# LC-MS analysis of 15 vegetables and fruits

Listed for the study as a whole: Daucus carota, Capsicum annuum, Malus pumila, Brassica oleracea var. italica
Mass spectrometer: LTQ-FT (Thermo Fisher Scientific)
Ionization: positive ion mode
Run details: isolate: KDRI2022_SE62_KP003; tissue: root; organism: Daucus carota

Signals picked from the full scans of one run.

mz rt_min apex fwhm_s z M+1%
612.645 40.38 2.9e4 173 - -
614.740 40.38 2.9e4 259 - -
548.232 40.38 2.7e4 15 - -
847.065 40.38 1.1e4 32 - -
459.186 40.38 7.6e3 24 - -
457.206 40.43 1.7e4 19 - -
474.126 40.43 9.9e3 28 - -
611.602 40.43 7.7e3 73 - -
492.243 40.46 2.9e4 19 - -
513.173 40.46 1.3e4 15 - -
846.083 40.46 9.4e3 28 - -
524.211 40.50 4.6e4 15 1 26
613.695 40.50 1.3e4 52 - -
199.029 40.50 7.3e3 37 - -
671.962 40.56 1.8e4 228 - -
702.210 40.56 7.1e3 14 - -
345.154 40.63 5.4e4 20 - -
385.146 40.63 3.4e4 35 - -
487.214 40.63 2.9e4 20 - -
510.289 40.63 1.4e4 20 - -
670.271 40.69 4.8e4 24 - -
746.392 40.69 4.7e4 17 - -
545.165 40.69 1.9e4 24 - -
389.216 40.69 1.8e4 17 - -
571.182 40.69 1.7e4 19 - -
607.118 40.69 1.1e4 26 - -
589.191 40.76 6.0e4 20 1 35
686.265 40.76 4.0e4 16 1 28
260.113 40.76 3.1e4 16 - -
204.086 40.76 3.0e4 560 - -
679.131 40.76 2.5e4 16 - -
432.185 40.76 2.2e4 16 - -
592.174 40.76 7.3e3 27 - -
537.196 40.83 3.1e4 16 - -
357.134 40.83 2.5e4 16 - -
327.122 40.83 1.0e4 28 - -
631.142 40.89 2.3e4 27 - -
408.222 40.89 2.0e4 41 - -
615.167 40.89 1.8e4 24 - -
967.417 40.89 1.7e4 38 - -
425.201 40.89 1.3e4 16 - -
325.210 40.89 8.9e3 203 - -
401.120 40.95 3.6e4 35 - -
362.180 40.95 1.5e4 15 - -
677.148 41.03 2.6e4 18 - -
414.176 41.03 9.5e3 15 - -
745.542 41.03 8.0e3 35 - -
594.366 41.03 6.5e3 17 - -
310.092 41.08 2.4e4 22 - -
325.113 41.08 1.4e4 391 - -
379.079 41.14 4.2e4 17 - -
551.213 41.14 1.7e4 14 - -
363.105 41.14 1.2e4 13 - -
380.991 41.14 8.9e3 21 - -
250.209 41.14 5.1e3 32 - -
665.179 41.19 1.6e4 18 - -
199.988 41.19 6.1e3 88 - -
559.179 41.24 4.3e4 19 - -
609.208 41.24 3.4e4 19 - -
748.640 41.24 2.0e4 30 - -
459.183 41.24 1.6e4 43 - -
493.095 41.31 6.2e4 21 1 19
520.333 41.31 3.6e4 16 - -
434.202 41.31 3.3e4 18 - -
561.255 41.31 2.0e4 22 - -
537.197 41.31 1.6e4 15 - -
223.060 41.31 1.5e4 16 - -
532.166 41.31 1.4e4 21 - -
835.224 41.36 4.9e4 11 - -
751.242 41.36 4.0e4 15 - -
503.188 41.36 3.6e4 17 - -
487.215 41.36 3.3e4 17 1 28
675.751 41.36 2.8e4 29 - -
510.289 41.36 2.1e4 18 - -
786.279 41.36 1.9e4 11 - -
357.132 41.36 1.7e4 18 - -
305.268 41.36 8.6e3 46 - -
723.224 41.40 5.5e4 13 1 36
702.297 41.40 4.8e4 11 1 38
739.186 41.40 2.6e4 13 - -
843.096 41.40 2.4e4 110 - -
685.272 41.40 2.1e4 13 - -
438.084 41.40 1.7e4 13 - -
1381.024 41.40 1.1e4 39 - -
751.779 41.40 8.9e3 25 - -
350.327 41.40 5.7e3 64 - -
404.191 41.45 2.5e4 17 - -
747.085 41.49 2.2e4 209 - -
821.188 41.53 3.7e4 14 - -
750.204 41.53 2.7e4 19 - -
339.107 41.60 2.2e4 19 - -
484.144 41.60 1.6e4 22 - -
964.822 41.60 1.5e4 74 - -
492.243 41.68 2.7e4 20 - -
463.146 41.68 1.7e4 16 - -
496.273 41.68 1.6e4 16 - -
670.703 41.68 1.1e4 67 - -
379.078 41.74 4.5e4 16 - -
363.104 41.74 3.4e4 16 - -
355.101 41.74 2.2e4 24 - -
163.060 41.74 8.4e3 62 - -
386.180 41.80 3.9e4 20 - -
265.143 41.86 5.0e4 20 - -
509.175 41.94 2.3e4 15 - -
611.233 41.94 2.3e4 14 - -
389.047 41.99 4.8e4 27 - -
839.167 41.99 1.0e4 107 - -
222.076 42.04 6.3e4 22 - -
428.118 42.04 5.8e4 25 1 23
181.049 42.04 5.4e4 25 - -
405.021 42.04 5.2e4 31 1 17
367.065 42.04 3.3e4 22 - -
755.105 42.04 3.0e4 20 - -
771.081 42.04 2.2e4 17 - -
856.293 42.04 2.1e4 14 - -
787.040 42.04 7.1e3 14 - -
518.258 42.07 2.4e4 17 - -
924.469 42.11 3.4e4 11 - -
924.677 42.11 2.8e4 11 - -
924.270 42.11 1.9e4 11 - -
613.689 42.11 1.2e4 85 - -
401.180 42.16 4.9e4 16 - -
802.275 42.16 4.4e4 16 1 45
688.375 42.16 4.3e4 9 2 76
383.169 42.16 1.6e4 20 1 30
670.709 42.16 1.1e4 41 - -
363.165 42.16 7.2e3 16 - -
264.550 42.16 6.8e3 12 - -
564.358 42.22 4.2e4 18 - -
364.196 42.22 3.9e4 15 - -
464.248 42.22 2.5e4 22 - -
967.420 42.22 1.3e4 82 - -
395.299 42.22 7.7e3 47 - -
392.226 42.27 1.2e4 19 - -
526.222 42.31 9.0e3 17 - -
519.185 42.37 4.6e4 17 1 25
927.074 42.43 3.7e4 14 - -
927.681 42.43 3.3e4 14 - -
673.340 42.48 4.0e4 15 - -
475.217 42.48 3.0e4 18 1 30
718.396 42.48 2.8e4 19 - -
750.204 42.48 2.3e4 33 - -
414.194 42.48 2.3e4 34 - -
1124.099 42.48 1.1e4 42 - -
411.139 42.55 6.3e4 21 1 23
428.166 42.55 2.7e4 17 - -
357.118 42.55 2.4e4 17 - -
847.066 42.55 1.1e4 25 - -
411.222 42.61 2.8e4 17 - -
492.243 42.61 2.3e4 44 - -
962.236 42.61 1.2e4 45 - -
409.202 42.61 8.8e3 31 - -
482.258 42.61 8.8e3 22 - -
446.165 42.67 5.7e4 18 - -
451.120 42.67 1.4e4 14 - -
964.825 42.67 1.3e4 31 - -
294.263 42.67 7.2e3 116 - -
199.988 42.67 6.3e3 36 - -
959.667 42.72 1.2e4 57 - -
266.233 42.72 5.3e3 76 - -
273.258 42.72 4.6e3 18 - -
217.070 42.72 4.3e3 31 - -
308.076 42.78 2.0e4 22 - -
512.176 42.78 1.9e4 18 1 36
517.131 42.78 1.6e4 21 - -
535.273 42.85 3.4e4 15 - -
484.301 42.92 4.0e4 18 - -
364.196 42.92 2.1e4 33 - -
559.238 42.92 1.4e4 15 - -
369.151 42.92 1.3e4 27 - -
378.175 42.97 2.8e4 17 - -
704.253 42.97 2.1e4 24 - -
443.184 42.97 1.8e4 13 - -
475.217 42.97 1.4e4 13 - -
385.126 42.97 1.3e4 27 - -
358.149 42.97 1.2e4 17 - -
392.227 42.97 1.2e4 21 - -
227.983 42.97 4.6e3 31 - -
608.384 43.03 4.3e4 17 - -
684.269 43.03 3.5e4 12 - -
350.216 43.03 1.6e4 12 - -
355.172 43.03 1.3e4 12 - -
419.190 43.07 1.4e4 18 - -
378.248 43.07 1.3e4 15 - -
670.708 43.07 8.9e3 77 - -
520.276 43.07 7.2e3 17 - -
404.155 43.13 2.6e4 29 - -
459.218 43.13 6.5e3 25 - -
195.087 43.13 3.5e3 22 - -
462.292 43.17 1.5e4 13 - -
438.232 43.17 1.2e4 25 - -
490.228 43.22 5.6e4 19 1 20
518.258 43.22 2.6e4 22 - -
511.157 43.22 2.4e4 19 - -
495.183 43.22 2.1e4 19 - -
613.805 43.22 2.0e4 22 - -
445.168 43.22 1.4e4 43 - -
393.114 43.29 3.4e4 18 - -
543.183 43.29 2.7e4 20 - -
341.138 43.29 2.6e4 20 - -
913.314 43.29 2.5e4 16 - -
409.089 43.29 2.4e4 18 - -
416.190 43.29 2.4e4 18 - -
311.127 43.29 2.4e4 13 - -
375.165 43.29 2.0e4 22 - -
622.170 43.29 1.7e4 16 - -
566.260 43.29 1.5e4 13 - -
410.202 43.29 1.4e4 22 - -
209.081 43.29 1.4e4 13 - -
431.130 43.29 9.8e3 18 - -
415.155 43.29 9.6e3 22 - -
559.157 43.34 3.8e4 20 1 26
582.252 43.34 1.0e4 13 - -
623.198 43.39 3.8e4 26 1 32
414.194 43.39 2.3e4 20 - -
748.405 43.39 2.0e4 9 - -
360.164 43.39 1.8e4 20 - -
575.177 43.39 1.6e4 17 - -
640.223 43.39 1.4e4 13 - -
485.236 43.39 1.1e4 13 - -
562.954 43.39 9.0e3 31 - -
393.283 43.39 8.4e3 20 - -
1124.083 43.39 7.4e3 17 - -
420.221 43.44 2.9e4 17 - -
540.240 43.44 1.9e4 20 - -
541.240 43.44 1.3e4 20 - -
841.348 43.56 2.4e4 15 - -
387.164 43.56 1.0e4 25 - -
605.126 43.62 3.6e4 21 - -
436.217 43.62 3.2e4 18 - -
589.152 43.62 2.7e4 14 - -
584.195 43.62 1.9e4 21 - -
549.159 43.62 1.8e4 14 - -
395.190 43.62 1.1e4 17 - -
401.181 43.62 9.7e3 14 - -
518.186 43.68 1.6e4 25 - -
356.134 43.68 4.9e3 18 - -
652.411 43.74 3.7e4 14 - -
843.095 43.79 2.0e4 91 - -
847.068 43.79 1.1e4 47 - -
345.155 43.85 6.8e3 62 - -
501.231 43.91 2.6e4 16 - -
623.196 43.91 2.0e4 22 - -
536.269 43.91 1.9e4 16 - -
387.105 43.91 1.7e4 19 - -
962.233 43.91 1.5e4 27 - -
640.222 43.91 1.1e4 19 - -
1124.120 43.91 1.1e4 44 - -
392.287 43.91 1.0e4 70 - -
667.401 43.91 8.1e3 27 - -
385.093 43.99 4.9e3 46 - -
380.191 44.05 5.2e4 24 - -
401.120 44.05 4.4e4 24 - -
750.205 44.05 2.6e4 83 - -
408.222 44.05 2.1e4 24 - -
374.142 44.05 1.3e4 21 - -
282.097 44.05 1.1e4 15 - -
199.029 44.05 7.9e3 132 - -
967.417 44.11 1.4e4 67 - -
513.173 44.15 2.8e4 15 - -
497.200 44.15 1.9e4 19 - -
457.209 44.15 1.3e4 19 - -
520.275 44.15 1.3e4 15 - -
321.144 44.19 9.4e3 13 - -
518.187 44.24 1.9e4 16 - -
552.207 44.24 1.7e4 13 - -
487.216 44.24 9.2e3 16 - -
593.223 44.30 3.1e4 13 - -
656.289 44.30 3.0e4 19 - -
672.286 44.30 2.5e4 16 - -
327.158 44.30 1.5e4 13 - -
542.259 44.30 1.3e4 16 - -
345.168 44.37 3.3e4 16 - -
673.219 44.37 3.0e4 280 - -
675.750 44.37 3.0e4 340 - -
363.180 44.37 2.9e4 13 - -
747.086 44.37 2.4e4 106 - -
674.482 44.37 2.2e4 648 - -
613.691 44.37 1.6e4 196 - -
847.066 44.37 1.4e4 58 - -
615.792 44.37 1.4e4 204 - -
394.244 44.37 1.1e4 22 - -
612.645 44.42 3.0e4 107 - -
371.167 44.42 2.8e4 19 - -
290.087 44.42 2.4e4 19 - -
387.141 44.42 2.2e4 19 - -
964.832 44.42 1.8e4 39 - -
671.961 44.42 1.7e4 260 - -
502.129 44.42 1.6e4 31 - -
199.988 44.42 8.2e3 139 - -
696.382 44.46 6.2e4 12 2 86
597.202 44.46 5.8e4 12 - -
697.288 44.46 5.3e4 16 1 32
249.060 44.46 4.0e4 22 - -
497.113 44.46 3.6e4 19 - -
231.050 44.46 3.6e4 19 - -
479.103 44.46 3.5e4 16 - -
410.202 44.46 3.0e4 25 - -
579.191 44.46 2.8e4 12 - -
444.095 44.46 2.4e4 15 - -
443.087 44.46 1.6e4 12 - -
313.128 44.46 1.5e4 15 - -
562.955 44.46 1.3e4 51 - -
671.553 44.46 4.8e3 31 - -
614.740 44.51 3.2e4 245 - -
419.112 44.51 2.0e4 19 - -
846.057 44.51 9.6e3 21 - -
733.289 44.56 7.9e3 12 - -
451.121 44.62 1.1e4 25 - -
427.122 44.66 5.4e4 17 1 23
465.079 44.66 4.1e4 20 - -
409.112 44.66 3.2e4 17 - -
449.105 44.66 2.9e4 17 - -
623.196 44.66 2.4e4 20 - -
490.227 44.66 2.0e4 20 - -
429.139 44.66 1.6e4 14 - -
446.164 44.66 1.4e4 17 - -
610.564 44.66 1.2e4 119 - -
472.182 44.66 8.8e3 14 - -
436.217 44.72 1.9e4 20 - -
363.163 44.72 8.2e3 17 - -
401.178 44.72 5.6e3 11 - -
473.202 44.76 4.3e4 22 1 25
415.157 44.76 7.5e3 22 - -
389.180 44.80 2.1e4 30 - -
365.144 44.80 9.7e3 16 - -
432.186 44.85 9.3e3 13 - -
482.257 44.85 6.9e3 16 - -
631.199 44.89 3.2e4 17 1 35
204.086 44.89 2.1e4 359 - -
252.086 44.93 8.1e3 19 - -
645.178 44.98 6.1e4 16 1 36
621.145 44.98 1.1e4 23 - -
839.155 44.98 8.5e3 46 - -
661.152 45.04 5.2e4 19 1 24
347.133 45.04 1.2e4 17 - -
613.796 45.11 1.6e4 32 - -
964.822 45.11 1.2e4 61 - -
807.306 45.16 3.2e4 36 1 45
759.285 45.16 1.9e4 19 1 51
824.333 45.16 1.9e4 39 - -
789.291 45.16 1.6e4 39 - -
518.186 45.16 1.4e4 14 - -
829.289 45.16 1.4e4 23 - -
845.260 45.16 1.3e4 22 - -
480.201 45.16 8.4e3 19 - -
294.263 45.16 4.4e3 23 - -
787.278 45.35 1.4e4 18 - -
410.238 45.35 1.2e4 14 - -
415.195 45.42 1.1e4 15 - -
749.425 45.42 4.4e3 30 - -
449.177 45.46 2.3e4 13 - -
465.151 45.46 1.6e4 13 - -
472.252 45.46 9.1e3 13 - -
350.325 45.46 6.4e3 326 - -
273.257 45.46 4.0e3 53 - -
635.256 45.51 1.2e4 13 - -
562.954 45.58 8.5e3 35 - -
360.149 45.58 8.5e3 41 - -
306.192 45.58 4.5e3 60 - -
401.180 45.64 3.2e4 23 - -
501.231 45.64 1.5e4 16 - -
464.244 45.64 8.9e3 33 - -
250.209 45.64 4.5e3 78 - -
536.270 45.69 2.5e4 25 - -
518.186 45.69 1.1e4 23 - -
437.219 45.69 9.7e3 21 - -
195.087 45.69 5.1e3 18 - -
751.769 45.76 8.4e3 45 - -
645.157 45.85 6.5e4 19 - -
629.184 45.85 5.9e4 19 1 29
559.180 45.85 3.2e4 19 - -
736.535 45.85 8.5e3 47 - -
473.201 46.00 2.5e4 16 - -
962.235 46.00 1.4e4 44 - -
846.063 46.00 7.6e3 39 - -
445.169 46.00 7.1e3 22 - -
967.421 46.10 1.1e4 76 - -
492.243 46.10 8.3e3 39 - -
145.049 46.10 4.5e3 25 - -
591.208 46.14 2.5e4 12 - -
743.129 46.14 1.2e4 12 - -
631.199 46.19 6.3e4 20 1 36
654.274 46.19 1.2e4 12 - -
273.258 46.19 5.2e3 28 - -
433.170 46.25 2.8e4 21 - -
450.197 46.25 2.7e4 33 - -
471.126 46.25 1.8e4 18 - -
364.196 46.25 1.7e4 18 - -
455.152 46.25 1.3e4 20 - -
385.128 46.25 8.8e3 12 - -
758.411 46.30 2.5e4 12 - -
758.660 46.30 2.2e4 12 - -
442.133 46.30 2.0e4 18 - -
425.107 46.30 1.6e4 17 - -
415.158 46.30 1.5e4 22 - -
398.200 46.30 9.4e3 9 - -
407.096 46.30 6.6e3 15 - -
475.217 46.34 3.9e4 20 - -
503.190 46.34 1.0e4 15 - -
